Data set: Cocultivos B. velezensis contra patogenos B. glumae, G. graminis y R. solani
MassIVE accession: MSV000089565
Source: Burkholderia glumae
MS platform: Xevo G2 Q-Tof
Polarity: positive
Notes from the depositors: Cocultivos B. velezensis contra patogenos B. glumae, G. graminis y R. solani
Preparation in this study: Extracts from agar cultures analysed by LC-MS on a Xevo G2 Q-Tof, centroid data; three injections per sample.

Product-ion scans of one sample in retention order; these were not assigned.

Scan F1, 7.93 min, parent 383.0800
59.994=0.09|88.025=0.70
90.020=0.03|98.100=0.03
116.057=1.00|117.057=0.05
140.149=0.08|148.027=0.05
162.042=0.04|172.120=0.15
177.977=0.03|204.093=0.10
210.962=0.07|228.969=0.03

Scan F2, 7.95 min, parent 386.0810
57.074=0.08|59.993=0.19
88.024=0.86|89.029=0.06
116.057=1.00|117.057=0.17
118.055=0.25|148.030=0.07
170.100=0.07|172.123=0.22
174.119=0.14|179.980=0.11
193.991=0.06|201.123=0.07
204.098=0.14|206.091=0.12
212.956=0.13|234.041=0.09
239.982=0.16|269.014=0.06
287.036=0.07|287.849=0.06

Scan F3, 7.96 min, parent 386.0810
61.991=0.10|88.025=1.00
89.031=0.08|98.097=0.05
116.056=0.98|117.057=0.14
118.054=0.18|140.150=0.09
148.023=0.06|148.031=0.06
148.037=0.08|172.124=0.28
179.982=0.05|181.992=0.09
206.087=0.09|212.945=0.14
212.966=0.06|249.957=0.05
258.914=0.06|269.022=0.06
285.049=0.05|287.853=0.06

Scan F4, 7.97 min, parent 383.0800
57.072=0.07|116.057=1.00
135.988=0.07|140.149=0.45
146.008=0.10|148.029=0.41
172.119=0.79|173.127=0.07
177.984=0.19|179.983=0.08
204.090=0.58|209.951=0.07
210.957=0.38|212.959=0.38
218.014=0.07|224.981=0.10
234.044=0.28|235.045=0.11
237.989=0.18|267.024=0.11
268.012=0.15|269.014=0.09

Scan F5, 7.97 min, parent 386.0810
59.994=0.04|69.072=0.04
84.076=0.05|88.024=0.82
90.019=0.03|116.057=1.00
117.057=0.10|118.053=0.08
119.086=0.03|140.144=0.09
148.033=0.03|149.031=0.03
164.036=0.05|172.121=0.20
179.966=0.03|179.977=0.10
204.094=0.21|206.094=0.05
212.957=0.09|220.007=0.15
230.965=0.03|269.027=0.03

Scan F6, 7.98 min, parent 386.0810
59.994=0.13|88.026=0.60
89.025=0.12|90.018=0.07
116.056=1.00|118.053=0.13
140.148=0.09|142.071=0.05
170.107=0.06|172.119=0.14
174.114=0.06|179.978=0.10
188.049=0.07|192.076=0.04
204.085=0.06|204.095=0.09
204.106=0.09|211.956=0.05
212.951=0.06|220.012=0.04
224.955=0.05|287.045=0.05

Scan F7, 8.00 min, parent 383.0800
57.074=0.04|59.994=0.05
88.025=0.70|89.026=0.04
90.020=0.05|106.982=0.04
116.056=1.00|117.057=0.07
140.149=0.09|148.031=0.05
172.121=0.14|177.981=0.06
204.092=0.13|210.960=0.09

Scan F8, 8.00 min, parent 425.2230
59.990=0.05|88.026=0.33
90.031=0.03|98.103=0.04
116.056=1.00|129.025=0.04
139.009=0.05|140.146=0.06
141.151=0.05|148.033=0.05
172.119=0.24|173.125=0.03
174.114=0.05|204.092=0.12
207.060=0.09|210.957=0.06
234.046=0.03|281.140=0.07
309.130=0.04|365.199=0.11
383.085=0.03|425.222=0.13

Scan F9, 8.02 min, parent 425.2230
88.026=0.28|111.010=0.16
116.055=1.00|139.002=0.09
140.151=0.19|162.044=0.20
172.123=0.16|173.123=0.08
177.982=0.08|207.069=0.60
208.079=0.08|210.960=0.11
281.139=0.23|282.143=0.12
285.021=0.07|287.057=0.18
309.139=0.06|309.199=0.07
327.150=0.16|365.200=0.43
366.206=0.08|425.225=0.19

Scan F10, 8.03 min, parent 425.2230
116.054=0.13|129.018=0.06
139.002=0.20|140.150=0.16
148.029=0.07|149.025=0.07
172.119=0.14|204.095=0.10
207.071=0.44|208.072=0.15
211.938=0.08|212.958=0.10
239.157=0.19|253.075=0.09
267.124=0.10|281.142=0.71
282.146=0.08|309.139=0.23
310.151=0.07|365.195=1.00
366.210=0.09|425.220=0.46

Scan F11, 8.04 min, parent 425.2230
85.034=0.08|88.026=0.34
90.024=0.08|93.068=0.08
95.088=0.18|107.090=0.08
116.057=0.78|121.107=0.07
139.004=0.15|172.118=0.08
177.981=0.09|185.085=0.13
207.070=0.73|208.076=0.14
212.961=0.08|267.023=0.07
281.145=1.00|282.145=0.15
327.154=0.27|365.204=0.98
366.203=0.18|425.222=0.46

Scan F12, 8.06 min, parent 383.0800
59.985=0.19|88.024=0.40
93.074=0.08|96.081=0.12
104.977=0.17|109.103=0.11
110.065=0.10|110.100=0.17
116.057=1.00|121.115=0.08
133.104=0.14|139.115=0.30
140.148=0.13|146.008=0.06
148.029=0.35|172.124=0.13
196.004=0.15|204.092=0.28
206.090=0.11|210.975=0.19
321.269=0.07|349.398=0.06

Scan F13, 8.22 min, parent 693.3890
83.015=0.03|98.036=0.02
105.071=0.02|111.050=0.02
112.053=0.05|113.063=0.03
115.089=0.05|142.065=0.14
155.071=0.13|156.080=0.05
170.096=0.03|171.069=0.08
191.081=0.05|201.106=0.03
230.118=0.03|243.124=0.04
259.119=0.03|271.146=0.02
287.151=0.03|464.328=0.02
589.334=0.02|693.390=1.00

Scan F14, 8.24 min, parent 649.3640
98.037=0.03|111.044=0.09
112.052=0.03|127.041=0.12
141.054=0.01|142.063=0.05
155.073=0.02|156.079=0.08
186.089=0.05|199.099=0.08
215.095=0.07|243.128=0.03
245.138=0.02|395.216=0.02
413.193=0.04|429.223=0.02
430.212=0.02|453.230=0.04
511.597=0.03|529.260=0.02
545.305=0.02|649.362=1.00

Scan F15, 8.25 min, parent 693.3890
83.012=0.02|95.085=0.01
98.039=0.01|110.032=0.01
111.047=0.03|112.053=0.04
113.063=0.01|115.089=0.03
142.064=0.12|155.072=0.09
156.079=0.02|171.067=0.09
199.098=0.02|200.106=0.02
215.094=0.01|243.127=0.07
259.121=0.06|288.217=0.01
428.223=0.01|573.287=0.02
589.339=0.02|693.388=1.00

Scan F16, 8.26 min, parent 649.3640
98.035=0.08|111.046=0.18
127.038=0.07|146.890=0.03
155.081=0.02|156.080=0.10
186.092=0.04|187.100=0.02
199.093=0.05|215.097=0.08
216.095=0.02|270.287=0.02
337.161=0.07|395.210=0.02
413.210=0.04|428.222=0.02
429.225=0.02|521.450=0.02
544.288=0.04|596.754=0.04
639.318=0.02|649.364=1.00

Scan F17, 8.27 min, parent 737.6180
116.074=0.18|140.111=0.49
167.122=0.03|185.133=0.53
186.138=0.04|203.144=0.24
229.123=0.07|352.291=0.62
353.296=0.10|403.340=0.04
421.351=0.10|422.352=0.03
439.360=1.00|440.363=0.21
457.370=0.09|737.613=0.34

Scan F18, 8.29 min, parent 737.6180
116.075=0.17|140.111=0.49
141.114=0.04|185.133=0.52
203.144=0.20|229.125=0.04
308.299=0.04|352.291=0.46
353.294=0.11|403.342=0.06
421.351=0.11|439.361=1.00
440.366=0.16|457.370=0.09
737.613=0.30

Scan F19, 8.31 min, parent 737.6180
70.071=0.06|114.060=0.05
116.074=0.59|140.112=0.65
141.116=0.05|167.120=0.05
185.134=0.81|186.137=0.05
203.145=0.35|204.146=0.06
211.113=0.05|229.125=0.05
237.230=0.05|352.292=0.69
353.294=0.14|403.350=0.05
421.345=0.12|422.355=0.07
439.362=1.00|440.367=0.28
457.380=0.06|737.617=0.38

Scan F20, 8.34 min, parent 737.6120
116.074=0.49|135.118=0.03
138.071=0.05|139.131=0.04
140.112=0.51|141.116=0.06
185.133=0.62|186.137=0.08
203.144=0.26|204.151=0.04
211.115=0.04|229.125=0.06
237.231=0.04|306.273=0.03
352.291=0.49|353.294=0.04
403.337=0.08|421.353=0.11
439.363=1.00|440.365=0.21
457.369=0.11|737.620=0.19

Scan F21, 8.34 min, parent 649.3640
53.004=0.02|111.045=0.18
112.055=0.04|127.041=0.09
142.065=0.02|155.073=0.02
156.078=0.06|171.063=0.05
186.089=0.05|199.100=0.07
215.093=0.08|243.128=0.02
338.186=0.03|413.192=0.05
428.216=0.04|453.232=0.02
529.267=0.03|530.267=0.02
544.296=0.03|545.292=0.04
546.302=0.02|649.363=1.00

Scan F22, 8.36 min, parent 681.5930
70.069=0.13|115.091=1.00
116.074=0.16|133.102=0.04
333.299=0.07|351.309=0.11
352.298=0.20|353.296=0.05
369.316=0.04

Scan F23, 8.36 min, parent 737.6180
70.068=0.06|88.079=0.05
114.054=0.05|116.075=0.61
139.127=0.06|140.112=0.57
141.116=0.04|183.113=0.04
185.134=0.65|203.145=0.28
229.122=0.06|352.294=0.51
353.299=0.12|403.341=0.08
421.347=0.13|422.358=0.04
439.364=1.00|440.366=0.20
441.373=0.04|457.375=0.10
458.375=0.04|737.617=0.31

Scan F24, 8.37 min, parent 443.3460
73.051=0.01|81.036=0.01
81.050=0.01|121.087=0.01
130.992=0.01|137.111=0.01
138.070=0.11|140.087=0.01
156.074=0.01|167.085=0.01
213.172=0.01|235.166=0.01
243.077=0.01|249.174=0.01
261.138=0.01|276.858=0.01
347.811=0.02|348.840=0.01
358.204=0.01|415.126=0.01
443.343=1.00

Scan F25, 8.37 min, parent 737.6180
88.079=0.04|116.076=0.57
140.111=0.49|141.117=0.05
185.133=0.63|186.140=0.03
203.144=0.32|204.147=0.06
211.112=0.07|237.227=0.03
308.300=0.04|352.292=0.55
353.297=0.12|403.340=0.07
421.353=0.06|422.353=0.03
439.363=1.00|440.363=0.15
441.362=0.03|457.365=0.06
737.616=0.28

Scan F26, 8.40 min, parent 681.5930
115.090=1.00|116.075=0.17
116.095=0.04|133.103=0.04
135.121=0.05|159.080=0.04
237.226=0.08|254.258=0.03
305.303=0.09|306.293=0.09
309.294=0.04|333.296=0.33
334.299=0.03|351.306=0.41
352.294=0.89|353.294=0.12
369.317=0.17|370.313=0.04
681.587=0.03

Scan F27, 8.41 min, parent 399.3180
73.012=0.02|79.058=0.03
83.051=0.02|83.088=0.03
93.074=0.04|95.071=0.03
98.990=0.03|110.039=0.02
125.001=0.03|129.025=0.03
140.160=0.02|148.057=0.03
154.079=0.03|158.879=0.02
167.079=0.03|183.139=0.04
184.076=0.02|184.106=0.23
204.093=0.05|217.119=0.04
296.293=0.04|399.315=1.00

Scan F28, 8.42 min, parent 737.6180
70.069=0.09|88.073=0.12
116.074=0.83|121.108=0.06
122.105=0.05|140.110=0.92
167.120=0.10|185.133=0.80
186.119=0.05|186.140=0.04
203.144=0.48|211.113=0.05
229.129=0.10|237.225=0.06
352.293=0.95|353.301=0.14
403.343=0.06|421.349=0.13
439.363=1.00|440.366=0.37
457.370=0.07|737.624=0.48

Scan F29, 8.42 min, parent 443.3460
81.049=0.06|95.062=0.03
108.058=0.01|124.059=0.02
137.109=0.01|138.070=0.33
163.089=0.02|231.163=0.02
249.173=0.01|254.300=0.01
254.770=0.02|347.819=0.01
415.207=0.01|443.342=1.00

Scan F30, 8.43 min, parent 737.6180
79.058=0.05|88.080=0.05
116.075=0.55|117.080=0.08
121.104=0.06|124.120=0.05
140.111=0.56|141.115=0.07
142.126=0.07|167.118=0.06
185.134=0.81|203.146=0.42
212.107=0.07|229.131=0.06
352.292=0.74|353.292=0.13
403.342=0.07|421.353=0.12
439.361=1.00|440.365=0.23
457.377=0.17|737.614=0.38

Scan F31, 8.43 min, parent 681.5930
70.068=0.11|97.079=0.03
115.090=1.00|116.075=0.18
116.094=0.03|305.302=0.04
333.297=0.09|351.309=0.13
352.294=0.24|353.296=0.05
369.318=0.03

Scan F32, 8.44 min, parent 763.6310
95.089=0.05|116.075=0.47
139.126=0.04|140.111=0.61
141.114=0.03|167.122=0.03
183.116=0.05|185.135=0.69
186.138=0.07|203.144=0.26
229.122=0.06|332.301=0.04
378.308=0.55|379.310=0.11
429.359=0.04|447.371=0.08
465.378=1.00|466.383=0.20
483.390=0.08|763.633=0.35

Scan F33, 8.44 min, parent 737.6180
114.058=0.05|116.075=0.66
140.112=0.93|141.113=0.08
177.206=0.05|185.134=0.71
186.126=0.12|203.147=0.23
229.124=0.12|254.240=0.05
254.251=0.05|352.290=0.67
353.301=0.05|403.344=0.07
421.347=0.14|422.349=0.05
439.359=1.00|439.441=0.07
440.367=0.34|457.375=0.15
458.350=0.10|737.613=0.41

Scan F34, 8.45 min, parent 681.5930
115.090=1.00|116.076=0.17
159.081=0.08|236.245=0.04
237.227=0.06|305.298=0.09
306.289=0.06|309.295=0.05
333.296=0.35|334.299=0.07
351.307=0.46|352.293=0.82
353.295=0.14|369.318=0.17
370.321=0.04|681.590=0.04

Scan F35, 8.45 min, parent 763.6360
88.080=0.04|95.088=0.04
114.058=0.05|116.075=0.48
117.076=0.05|140.111=0.60
141.113=0.05|185.134=0.76
186.135=0.05|203.146=0.27
211.115=0.05|229.125=0.05
263.234=0.03|378.307=0.50
379.311=0.14|429.346=0.03
447.367=0.16|448.366=0.04
465.378=1.00|466.383=0.24
483.390=0.07|763.634=0.38

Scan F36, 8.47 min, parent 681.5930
115.090=1.00|116.074=0.12
116.094=0.07|133.101=0.03
141.069=0.05|159.078=0.04
236.240=0.04|237.227=0.06
305.301=0.11|306.286=0.06
333.295=0.29|334.299=0.06
351.306=0.48|352.292=0.75
353.297=0.12|369.316=0.19
370.317=0.04|681.586=0.03

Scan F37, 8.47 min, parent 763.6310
88.079=0.04|95.088=0.03
116.074=0.37|140.111=0.60
167.124=0.04|185.134=0.54
186.134=0.05|203.144=0.19
229.121=0.04|378.308=0.41
379.307=0.08|429.353=0.04
447.372=0.12|465.379=1.00
466.380=0.21|483.391=0.07
763.632=0.27

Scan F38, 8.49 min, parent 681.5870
115.090=1.00|116.074=0.18
116.093=0.04|133.101=0.05
159.078=0.07|219.217=0.03
237.225=0.10|298.316=0.05
305.299=0.11|309.299=0.05
333.296=0.24|334.302=0.07
351.306=0.43|352.294=0.74
353.295=0.16|369.317=0.13
370.320=0.04

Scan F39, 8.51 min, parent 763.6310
70.067=0.04|95.089=0.04
97.102=0.03|116.074=0.41
121.106=0.03|139.122=0.03
140.111=0.56|185.132=0.69
186.138=0.04|203.145=0.26
204.150=0.05|229.135=0.04
263.238=0.05|350.303=0.04
378.307=0.53|379.315=0.13
429.348=0.05|447.371=0.13
448.362=0.05|465.377=1.00
466.377=0.18|763.634=0.25

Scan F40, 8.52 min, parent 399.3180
69.072=0.06|71.080=0.06
88.077=0.05|94.067=0.05
107.066=0.04|107.089=0.09
116.062=0.05|121.078=0.11
124.090=0.09|133.104=0.04
142.082=0.05|161.141=0.05
184.069=0.04|208.141=0.04
217.107=0.07|249.252=0.12
250.257=0.11|292.139=0.06
307.251=0.04|353.139=0.07
357.147=0.06|399.316=1.00

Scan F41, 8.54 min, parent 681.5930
115.091=1.00|116.073=0.15
116.089=0.03|135.117=0.06
149.137=0.03|159.079=0.09
237.227=0.07|298.317=0.43
299.318=0.11|299.332=0.03
305.301=0.07|306.293=0.10
309.285=0.04|333.297=0.29
334.298=0.07|351.306=0.44
352.296=0.71|353.295=0.14
369.316=0.17|370.315=0.05
381.143=0.06|681.584=0.07

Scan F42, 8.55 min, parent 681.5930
70.068=0.07|97.077=0.06
115.090=1.00|116.075=0.13
133.102=0.04|237.227=0.03
298.318=0.26|299.322=0.04
333.297=0.09|351.307=0.15
352.291=0.25|353.296=0.08
369.318=0.04

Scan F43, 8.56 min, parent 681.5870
70.069=0.08|97.080=0.05
115.090=1.00|116.075=0.11
116.094=0.05|298.317=0.29
299.319=0.05|333.297=0.19
351.312=0.09|352.294=0.18
353.295=0.05|369.324=0.04

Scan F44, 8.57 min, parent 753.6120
70.070=0.08|88.080=0.09
95.090=0.09|116.074=0.54
139.125=0.15|140.111=1.00
141.115=0.08|183.112=0.07
185.134=0.83|203.144=0.49
211.116=0.10|229.123=0.16
350.277=0.31|368.289=0.32
437.346=0.14|455.356=0.71
456.363=0.16|457.361=0.07
473.360=0.31|735.597=0.15
736.591=0.08|753.610=0.89

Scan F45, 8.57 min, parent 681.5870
70.070=0.15|97.079=0.04
115.090=1.00|116.074=0.17
116.093=0.03|133.101=0.03
298.318=0.27|299.324=0.09
305.301=0.04|333.294=0.05
351.311=0.06|352.291=0.21
369.318=0.04

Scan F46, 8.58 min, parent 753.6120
70.069=0.06|88.080=0.08
97.110=0.08|116.075=0.39
124.113=0.07|140.111=1.00
185.132=0.68|186.137=0.05
203.145=0.36|211.113=0.08
229.125=0.11|294.294=0.05
350.280=0.20|368.286=0.24
419.340=0.11|437.353=0.10
438.350=0.07|455.358=0.74
456.365=0.14|473.368=0.37
474.370=0.11|753.615=1.00

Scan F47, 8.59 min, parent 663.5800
70.069=0.21|95.093=0.05
97.080=0.09|109.102=0.04
115.091=1.00|116.075=0.13
116.092=0.05|117.074=0.04
133.103=0.08|141.068=0.08
264.752=0.04|331.278=0.07
349.294=0.17|350.261=0.12
350.291=0.03|352.280=0.03
367.298=0.10|580.347=0.03

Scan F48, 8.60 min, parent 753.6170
70.069=0.11|88.077=0.07
116.074=0.48|117.077=0.07
124.119=0.06|139.127=0.06
140.112=0.73|167.124=0.07
185.134=0.64|203.145=0.51
211.116=0.20|229.124=0.16
350.276=0.18|368.286=0.27
419.332=0.13|437.349=0.15
455.355=1.00|456.366=0.18
460.357=0.07|473.369=0.15
474.371=0.10|753.614=0.94

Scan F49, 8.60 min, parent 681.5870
70.069=0.18|98.059=0.03
115.090=1.00|116.075=0.15
116.093=0.08|159.082=0.03
298.320=0.42|299.318=0.05
309.302=0.03|333.297=0.15
351.307=0.16|352.299=0.14
353.299=0.06

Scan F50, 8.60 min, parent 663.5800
70.071=0.04|95.091=0.04
109.103=0.03|115.090=1.00
116.074=0.19|116.093=0.03
117.077=0.08|133.103=0.07
141.069=0.04|142.078=0.04
159.078=0.05|235.214=0.05
304.282=0.05|331.285=0.05
349.298=0.07|350.281=0.23
367.307=0.07

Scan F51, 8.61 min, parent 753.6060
81.073=0.06|88.078=0.10
114.058=0.11|116.074=0.62
117.078=0.07|140.111=0.85
185.133=0.59|186.133=0.09
203.145=0.49|211.112=0.16
304.270=0.06|350.274=0.26
351.281=0.07|368.292=0.21
369.290=0.07|419.336=0.09
437.348=0.20|455.355=0.62
456.357=0.16|457.351=0.09
473.367=0.23|753.611=1.00

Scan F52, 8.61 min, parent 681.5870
70.068=0.11|89.047=0.03
113.075=0.03|115.090=1.00
116.076=0.11|298.315=0.28
299.310=0.05|299.334=0.03
333.297=0.09|351.311=0.11
352.287=0.12|369.322=0.07

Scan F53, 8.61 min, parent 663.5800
70.069=0.18|81.075=0.06
95.091=0.07|109.099=0.03
113.071=0.03|114.060=0.03
115.091=1.00|116.073=0.15
116.091=0.12|159.080=0.04
331.288=0.10|331.351=0.03
332.282=0.05|350.281=0.06
351.276=0.04|367.302=0.07
435.232=0.07

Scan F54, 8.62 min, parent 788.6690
137.111=0.19|308.304=0.06
352.291=0.13|353.294=0.04
448.356=0.05|488.394=0.52
489.396=0.14|490.402=0.04
730.609=0.04|770.652=1.00
771.654=0.43|788.661=0.04

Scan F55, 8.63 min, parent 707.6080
70.069=0.11|97.079=0.04
115.090=1.00|116.076=0.16
116.095=0.06|133.104=0.06
159.083=0.03|331.323=0.05
359.314=0.17|377.324=0.12
378.307=0.18|379.306=0.04
395.336=0.08

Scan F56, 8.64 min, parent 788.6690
137.111=0.25|308.307=0.04
352.291=0.14|444.402=0.07
488.395=0.57|489.394=0.14
506.408=0.03|770.656=1.00
771.659=0.46|772.667=0.07

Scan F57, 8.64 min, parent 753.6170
88.081=0.16|95.086=0.27
114.064=0.10|116.074=0.51
139.121=0.09|140.111=1.00
174.082=0.10|185.133=0.82
203.143=0.48|229.109=0.13
229.121=0.17|229.131=0.14
350.279=0.21|368.286=0.37
419.329=0.11|455.355=0.40
455.375=0.12|456.356=0.20
473.365=0.43|474.373=0.09
485.255=0.08|753.612=0.94

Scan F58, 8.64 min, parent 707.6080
70.068=0.10|115.091=1.00
116.074=0.12|133.101=0.03
159.083=0.05|182.148=0.03
331.317=0.04|359.315=0.15
377.326=0.10|378.307=0.21
379.317=0.05|395.339=0.05

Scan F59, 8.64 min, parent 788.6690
137.111=0.24|184.079=0.04
252.171=0.05|308.305=0.05
352.294=0.15|444.405=0.04
488.392=0.53|489.391=0.10
770.653=1.00|771.661=0.37
772.659=0.07

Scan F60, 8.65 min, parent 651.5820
70.068=0.17|115.090=1.00
116.075=0.14|116.094=0.05
133.103=0.04|141.071=0.03
305.303=0.04|333.299=0.11
351.307=0.08|352.296=0.16
369.319=0.05|397.353=0.03

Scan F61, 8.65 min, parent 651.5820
113.075=0.05|115.092=1.00
116.074=0.16|116.094=0.08
121.106=0.03|133.103=0.04
135.122=0.03|141.070=0.04
159.079=0.03|219.217=0.04
237.225=0.10|254.253=0.04
305.302=0.11|309.291=0.06
333.294=0.32|334.299=0.05
351.307=0.35|352.293=0.59
353.301=0.10|369.320=0.16
370.318=0.04|397.351=0.11

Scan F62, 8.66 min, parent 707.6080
70.069=0.07|85.031=0.04
95.088=0.03|97.080=0.03
115.091=1.00|116.075=0.12
116.094=0.06|129.059=0.04
359.313=0.05|377.320=0.12
378.310=0.21|379.321=0.06
395.334=0.07

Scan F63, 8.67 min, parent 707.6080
70.069=0.12|85.032=0.06
111.047=0.04|113.071=0.04
115.090=1.00|116.074=0.13
116.094=0.04|129.060=0.03
135.121=0.07|153.131=0.04
359.315=0.07|377.324=0.13
378.315=0.17|379.307=0.03
395.337=0.07
